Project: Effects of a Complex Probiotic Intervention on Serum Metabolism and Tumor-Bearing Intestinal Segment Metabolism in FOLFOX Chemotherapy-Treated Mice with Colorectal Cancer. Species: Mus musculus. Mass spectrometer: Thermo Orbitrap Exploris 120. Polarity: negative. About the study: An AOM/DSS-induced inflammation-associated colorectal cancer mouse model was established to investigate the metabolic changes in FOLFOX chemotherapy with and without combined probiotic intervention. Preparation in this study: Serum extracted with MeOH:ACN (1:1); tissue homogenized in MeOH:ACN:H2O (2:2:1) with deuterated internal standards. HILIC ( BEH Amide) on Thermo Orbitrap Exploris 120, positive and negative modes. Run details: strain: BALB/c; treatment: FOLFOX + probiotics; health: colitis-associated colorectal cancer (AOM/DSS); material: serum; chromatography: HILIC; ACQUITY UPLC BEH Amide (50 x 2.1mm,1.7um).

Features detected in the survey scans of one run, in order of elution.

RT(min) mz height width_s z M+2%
1.05 168.033 9.3e4 5 - -
1.05 308.116 9.1e4 5 - -
1.05 116.071 8.9e4 7 - -
1.05 242.069 8.0e4 3 - -
1.05 895.646 7.7e4 5 - -
1.05 251.014 7.1e4 5 - -
1.05 219.976 5.7e4 4 - -
1.06 137.035 2.7e5 5 - -
1.06 947.581 7.3e4 5 - -
1.07 217.002 1.4e6 28 1 -
1.07 159.029 3.6e5 11 - -
1.07 480.308 2.4e5 13 - -
1.07 478.292 1.9e5 11 - -
1.07 354.118 1.6e5 13 - -
1.07 243.898 1.5e5 6 - -
1.07 898.584 1.3e5 7 - -
1.07 337.235 1.2e5 7 - -
1.07 789.611 1.1e5 9 - -
1.07 151.060 8.3e4 9 - -
1.07 103.003 8.2e4 5 - -
1.07 777.455 8.2e4 9 - -
1.07 174.992 7.8e4 13 - -
1.07 821.606 7.2e4 7 - -
1.07 353.208 6.8e4 3 - -
1.08 156.990 1.2e6 13 - -
1.08 146.965 9.9e5 11 - -
1.08 892.606 5.1e5 14 - -
1.08 871.687 4.4e5 17 1 -
1.08 327.092 2.8e5 6 - -
1.08 313.237 2.1e5 11 - -
1.08 143.991 1.2e5 7 - -
1.08 158.988 1.2e5 9 - -
1.08 253.071 1.1e5 4 - -
1.08 232.924 1.1e5 7 - -
1.08 310.113 9.9e4 5 - -
1.08 253.018 9.4e4 12 - -
1.08 890.588 8.7e4 8 - -
1.08 391.284 7.4e4 5 - -
1.08 513.267 5.8e4 3 - -
1.09 267.107 7.4e5 9 1 -
1.09 212.040 3.2e5 7 - -
1.09 433.316 2.7e5 5 - -
1.09 162.939 2.0e5 10 - -
1.09 239.076 2.0e5 7 - -
1.09 429.284 1.8e5 5 - -
1.09 177.022 1.7e5 13 - -
1.09 251.058 1.4e5 5 - -
1.09 163.060 1.3e5 5 - -
1.09 112.999 9.2e4 9 - -
1.09 223.081 9.2e4 5 - -
1.09 162.055 8.7e4 9 - -
1.09 340.087 8.7e4 4 - -
1.09 175.952 8.3e4 3 - -
1.09 497.249 7.5e4 10 - -
1.09 286.988 7.0e4 3 - -
1.09 365.266 6.2e4 4 - -
1.11 299.097 1.5e6 4 1 -
1.11 865.640 1.3e6 6 1 -
1.11 863.625 7.4e5 7 1 -
1.11 405.284 4.0e5 6 1 -
1.11 835.593 3.5e5 6 1 24
1.11 511.253 3.0e5 5 - -
1.11 431.300 2.7e5 5 - -
1.11 135.066 2.3e5 4 - -
1.11 891.659 2.3e5 7 1 -
1.11 229.143 1.3e5 9 - -
1.11 191.001 1.3e5 13 - -
1.11 539.248 1.2e5 5 - -
1.11 192.050 8.7e4 5 - -
1.11 341.268 7.9e4 6 - -
1.12 867.656 8.3e5 6 1 29
1.12 331.077 8.0e5 3 - -
1.12 111.019 7.4e5 3 - -
1.12 325.064 6.6e5 3 - -
1.12 362.204 6.0e5 15 - -
1.12 361.124 4.3e5 3 - -
1.12 341.038 3.1e5 3 - -
1.12 476.277 1.8e5 10 - -
1.12 593.369 1.3e5 11 1 -
1.12 132.946 1.1e5 4 - -
1.12 165.055 1.1e5 4 - -
1.12 130.014 8.2e4 11 - -
1.12 144.030 6.0e4 7 - -
1.13 303.082 1.2e6 3 1 -
1.13 99.008 8.6e5 15 - -
1.13 487.130 5.6e5 3 - -
1.13 301.020 3.1e5 3 - -
1.13 123.902 2.9e5 15 - -
1.13 316.993 2.3e5 3 - -
1.13 116.972 2.3e5 5 - -
1.13 125.899 1.7e5 9 - -
1.13 244.058 1.2e5 3 - -
1.14 119.946 6.8e5 5 - -
1.14 424.196 6.6e5 6 1 -
1.14 605.269 6.3e5 3 1 -
1.14 236.092 5.8e5 7 1 -
1.14 135.920 3.5e5 4 - -
1.14 209.948 1.9e5 6 - -
1.14 160.024 1.7e5 15 - -
1.14 192.958 1.4e5 4 - -
1.14 211.928 1.3e5 3 - -
1.14 152.035 9.5e4 3 - -
1.14 221.029 9.5e4 12 - -
1.14 894.627 8.2e4 8 - -
1.14 174.012 7.7e4 5 - -
1.15 369.059 6.0e5 5 - -
1.15 200.055 5.6e5 5 - -
1.15 870.624 4.0e5 7 1 -
1.15 121.943 2.7e5 5 - -
1.15 110.024 2.5e5 5 - -
1.15 852.491 2.3e5 3 - -
1.15 850.487 2.1e5 5 - -
1.15 367.044 1.9e5 3 - -
1.15 898.541 1.9e5 7 - -
1.15 878.516 1.5e5 5 - -
1.15 214.012 1.4e5 7 - -
1.15 838.567 1.4e5 6 - -
1.15 314.064 1.2e5 4 - -
1.15 806.543 1.0e5 4 - -
1.15 171.888 1.0e5 3 - -
1.15 152.883 9.8e4 3 - -
1.15 169.833 8.8e4 3 - -
1.15 186.113 7.9e4 4 - -
1.15 290.142 7.5e4 16 - -
1.15 226.815 6.7e4 3 - -
1.16 369.227 7.9e5 13 1 -
1.16 868.559 6.9e5 11 1 54
1.16 846.563 4.4e5 5 - -
1.16 397.177 4.0e5 14 1 31
1.16 199.037 3.9e5 13 - -
1.16 254.067 3.0e5 21 - -
1.16 738.539 2.8e5 6 1 -
1.16 915.523 2.6e5 5 1 -
1.16 405.203 2.4e5 9 - -
1.16 899.549 2.3e5 3 1 -
1.16 452.277 2.3e5 8 - -
1.16 395.098 2.1e5 28 - -
1.16 919.543 1.8e5 4 - -
1.16 894.492 1.8e5 4 1 67
1.16 898.488 1.7e5 3 - -
1.16 281.014 1.6e5 5 - -
1.16 182.834 1.6e5 4 - -
1.16 168.857 1.4e5 3 - -
1.16 166.860 1.3e5 3 - -
1.16 913.511 1.3e5 3 - -
1.16 880.523 1.2e5 4 - -
1.16 187.884 1.2e5 3 - -
1.16 349.056 1.1e5 3 - -
1.16 914.461 1.1e5 3 - -
1.16 345.154 1.1e5 5 - -
1.16 897.540 1.0e5 4 - -
1.16 870.470 9.7e4 3 - -
1.16 637.385 9.6e4 3 - -
1.16 854.499 9.4e4 3 - -
1.16 916.460 8.1e4 3 - -
1.16 742.541 7.4e4 5 - -
1.16 407.201 6.9e4 3 - -
1.17 110.898 1.7e6 13 - -
1.17 811.550 1.0e6 11 1 43
1.17 816.529 8.1e5 11 1 57
1.17 867.611 7.4e5 11 - -
1.17 163.840 6.6e5 15 - -
1.17 307.083 6.0e5 3 - -
1.17 96.922 3.9e5 17 - -
1.17 297.073 3.3e5 28 - -
1.17 917.536 2.8e5 3 - -
1.17 112.895 2.7e5 12 - -
1.17 768.529 2.5e5 10 1 28
1.17 866.462 2.4e5 5 1 106
1.17 146.866 2.2e5 11 - -
1.17 144.869 2.2e5 10 - -
1.17 347.083 1.9e5 5 - -
1.17 88.059 1.1e5 5 - -
1.17 851.654 9.7e4 3 - -
1.17 903.564 9.5e4 5 - -
1.18 552.308 1.0e5 11 - -
1.19 253.018 3.2e5 6 - -
1.19 97.965 1.7e5 8 - -
1.19 246.980 1.4e5 52 - -
1.19 194.905 1.2e5 3 - -
1.20 182.929 1.1e5 5 - -
1.22 951.515 1.2e5 4 - -
1.23 356.981 2.0e5 27 - -
1.23 515.991 2.0e5 25 - -
1.23 409.985 1.9e5 17 - -
1.23 1055.007 1.7e5 31 - -
1.23 132.900 1.6e5 11 - -
1.23 496.992 1.6e5 3 - -
1.23 106.922 1.1e5 3 - -
1.23 1024.021 1.0e5 6 - -
1.24 142.998 1.1e6 15 - -
1.24 140.975 9.1e5 31 - -
1.24 136.891 8.3e5 13 - -
1.24 245.077 7.6e5 5 - -
1.24 308.072 7.2e5 5 - -
1.24 193.978 5.7e5 31 - -
1.24 840.000 5.7e5 30 - -
1.24 1049.350 3.8e5 29 - -
1.24 978.013 3.8e5 20 1 -
1.24 197.972 3.7e5 30 - -
1.24 135.894 3.0e5 14 - -
1.24 222.026 3.0e5 11 - -
1.24 200.032 2.4e5 9 - -
1.24 261.019 2.1e5 9 - -
1.24 659.330 2.1e5 30 - -
1.24 552.658 2.0e5 11 - -
1.24 980.343 1.8e5 23 - -
1.24 371.075 1.8e5 4 - -
1.24 782.338 1.8e5 30 - -
1.24 330.480 1.8e5 13 - -
1.24 516.656 1.7e5 18 - -
1.24 925.010 1.7e5 29 - -
1.24 464.985 1.6e5 18 - -
1.24 767.332 1.6e5 28 - -
1.24 587.993 1.6e5 15 - -
1.24 1016.343 1.6e5 30 - -
1.24 1025.017 1.5e5 5 1 -
1.24 924.346 1.4e5 9 - -
1.24 199.001 1.3e5 7 - -
1.25 195.975 7.2e5 31 - -
1.25 311.221 6.8e5 11 1 -
1.25 148.028 5.9e5 5 - -
1.25 694.665 5.1e5 30 - -
1.25 695.996 4.3e5 30 - -
1.25 696.662 3.9e5 30 - -
1.25 801.337 3.9e5 25 - -
1.25 303.012 3.4e5 9 - -
1.25 498.324 3.1e5 10 - -
1.25 1048.018 2.5e5 29 - -
1.25 279.011 2.3e5 7 - -
1.25 834.009 2.3e5 13 - -
1.25 462.988 2.3e5 29 - -
1.25 328.483 2.1e5 20 - -
1.25 198.026 2.1e5 6 - -
1.25 676.996 2.1e5 29 - -
1.25 517.988 2.0e5 18 - -
1.25 243.027 1.9e5 13 - -
1.25 277.013 1.9e5 5 - -
1.25 800.005 1.9e5 11 - -
1.25 150.025 1.8e5 6 - -
1.25 942.760 1.8e5 19 - -
1.25 1015.010 1.8e5 29 - -
1.25 1018.273 1.7e5 3 - -
1.25 286.924 1.6e5 4 - -
1.25 301.981 1.6e5 21 - -
1.25 243.008 1.6e5 13 - -
1.25 659.996 1.5e5 25 - -
1.25 587.327 1.4e5 4 - -
1.25 170.022 1.4e5 10 - -
1.25 161.008 1.4e5 17 - -
1.25 500.986 1.3e5 17 - -
1.25 623.994 1.3e5 27 - -
1.25 553.989 1.3e5 13 - -
1.25 804.665 1.2e5 13 - -
1.25 953.513 1.2e5 3 - -
1.25 220.970 1.2e5 7 - -
1.25 1047.355 1.1e5 4 - -
1.25 158.938 1.1e5 7 - -
1.26 230.024 6.9e5 13 - -
1.26 92.025 6.7e5 6 - -
1.26 1018.008 4.4e5 30 1 48
1.26 223.996 3.2e5 13 - -
1.26 172.004 3.2e5 5 - -
1.26 231.027 3.1e5 13 - -
1.26 802.669 2.7e5 30 - -
1.26 183.006 2.5e5 14 - -
1.26 875.335 2.5e5 23 - -
1.26 1052.345 2.0e5 29 - -
1.26 79.957 2.0e5 11 - -
1.26 154.036 1.9e5 21 - -
1.26 846.014 1.9e5 5 - -
1.26 981.672 1.7e5 13 - -
1.26 302.065 1.7e5 3 - -
1.26 288.921 1.6e5 3 - -
1.26 605.660 1.6e5 28 - -
1.26 870.011 1.5e5 7 - -
1.26 952.017 1.5e5 5 - -
1.26 606.326 1.4e5 19 - -
1.26 642.993 1.4e5 17 - -
1.26 354.984 1.4e5 30 - -
1.26 130.889 1.3e5 9 - -
1.26 840.331 1.3e5 6 - -
1.26 1049.683 1.3e5 21 - -
1.26 976.017 1.2e5 5 - -
1.26 93.735 1.0e5 7 - -
1.27 136.028 1.5e6 6 - -
1.27 259.022 6.5e5 11 - -
1.27 184.986 4.3e5 9 - -
1.27 164.839 3.8e5 13 - -
1.27 229.011 3.0e5 9 - -
1.27 299.185 2.8e5 17 - -
1.27 498.989 2.7e5 22 - -
1.27 112.051 2.1e5 6 - -
1.27 212.032 2.1e5 9 - -
1.27 642.327 2.0e5 30 - -
1.27 803.999 1.8e5 29 - -
1.27 657.999 1.7e5 5 - -
1.27 201.034 1.5e5 11 - -
1.27 678.328 1.4e5 16 - -
1.27 229.030 1.4e5 13 - -
1.27 947.751 1.4e5 14 - -
1.27 128.892 1.4e5 11 - -
1.27 946.673 1.3e5 5 - -
1.27 221.154 1.3e5 5 - -
1.27 211.000 1.2e5 6 - -
1.27 225.993 1.2e5 9 - -
1.28 837.337 6.7e5 30 1 82
1.28 241.011 5.1e5 13 - -
1.28 227.999 4.1e5 13 - -
1.28 162.842 3.8e5 13 - -
1.28 834.676 2.7e5 24 - -
1.28 202.108 2.6e5 5 - -
1.28 198.953 2.4e5 9 - -
1.28 730.500 2.2e5 28 - -
1.28 766.665 2.0e5 30 - -
1.28 1017.009 1.9e5 30 - -
1.28 198.017 1.9e5 9 - -
1.28 981.008 1.6e5 17 - -
1.28 979.676 1.5e5 29 - -
1.28 157.061 1.5e5 13 - -
1.28 182.003 1.5e5 10 - -
1.28 624.660 1.5e5 17 - -
1.28 305.008 1.4e5 7 - -
1.28 186.983 1.4e5 10 - -
1.28 1054.340 1.4e5 10 - -
1.28 1158.523 1.1e5 5 - -
1.29 836.006 7.7e5 30 - -
1.29 1033.679 3.8e5 29 - -
1.29 783.669 3.3e5 23 3 -
1.29 132.867 3.1e5 24 - -
1.29 941.512 2.2e5 29 - -
1.29 1055.340 1.9e5 29 - -
1.29 931.007 1.8e5 5 - -
1.29 1173.766 1.7e5 25 - -
1.29 836.338 1.6e5 10 - -
1.29 953.016 1.4e5 9 - -
1.29 982.338 1.2e5 8 - -
1.29 371.103 1.1e5 11 - -
1.30 257.077 1.1e6 5 - -
1.30 836.673 7.4e5 22 1 -
1.30 293.053 6.4e5 5 - -
1.30 874.004 3.5e5 30 - -
1.30 926.342 2.8e5 29 - -
1.30 497.657 2.2e5 29 - -
1.30 891.007 2.2e5 29 2 -
1.30 640.996 2.1e5 30 - -
1.30 355.983 1.9e5 19 - -
1.30 329.481 1.9e5 29 - -
1.30 217.029 1.5e5 11 - -
1.30 125.990 1.1e5 8 - -
1.31 1014.681 4.2e5 29 - -
1.31 295.050 2.0e5 5 - -
1.31 500.321 1.9e5 14 - -
1.31 841.996 1.6e5 21 - -
1.31 819.004 1.6e5 29 - -
1.31 677.663 1.6e5 17 - -
1.31 551.992 1.5e5 18 - -
1.33 802.002 2.7e5 29 - -
1.33 692.668 2.1e5 30 - -
1.33 730.665 1.7e5 9 - -
1.33 697.993 1.6e5 29 - -
1.33 1064.266 1.6e5 20 - -
1.33 695.662 1.2e5 5 - -
1.34 1016.011 5.0e5 30 - -
1.34 1031.681 2.5e5 30 - -
1.34 765.336 1.6e5 19 - -
1.34 551.326 1.5e5 15 - -
1.34 106.922 1.2e5 23 - -
1.35 1052.678 5.3e5 30 - -
1.35 948.003 3.0e5 29 - -
1.36 1185.519 1.5e5 13 - -
1.36 657.998 1.4e5 11 - -
1.36 1053.508 1.1e5 4 - -
1.37 693.333 3.2e5 29 - -
1.37 125.946 2.0e5 30 - -
1.37 1160.015 1.4e5 12 - -
1.37 675.665 1.4e5 7 - -
1.38 695.331 4.9e5 30 - -
1.38 889.509 1.2e5 11 - -
1.38 1033.345 9.5e4 9 - -
1.39 930.759 2.5e5 29 - -
1.39 231.045 2.3e5 8 - -
1.39 553.323 1.5e5 18 - -
1.39 820.336 1.2e5 17 - -
1.39 924.344 1.1e5 6 - -
1.39 1025.510 1.0e5 7 2 -
1.39 407.988 8.0e4 4 - -
1.40 229.047 7.0e5 9 - -
1.40 943.011 5.8e5 29 - -
1.40 1078.514 2.7e5 29 - -
1.40 1013.348 2.5e5 29 - -
1.40 1012.259 2.3e5 15 - -
1.40 123.949 2.1e5 30 - -
1.40 920.003 1.4e5 7 2 -
1.40 660.661 1.3e5 15 - -
1.40 949.001 1.2e5 8 - -
1.40 1108.011 1.1e5 5 - -
1.40 1018.339 1.0e5 5 - -
1.41 819.669 1.2e5 21 - -
1.42 1172.766 2.0e5 29 - -
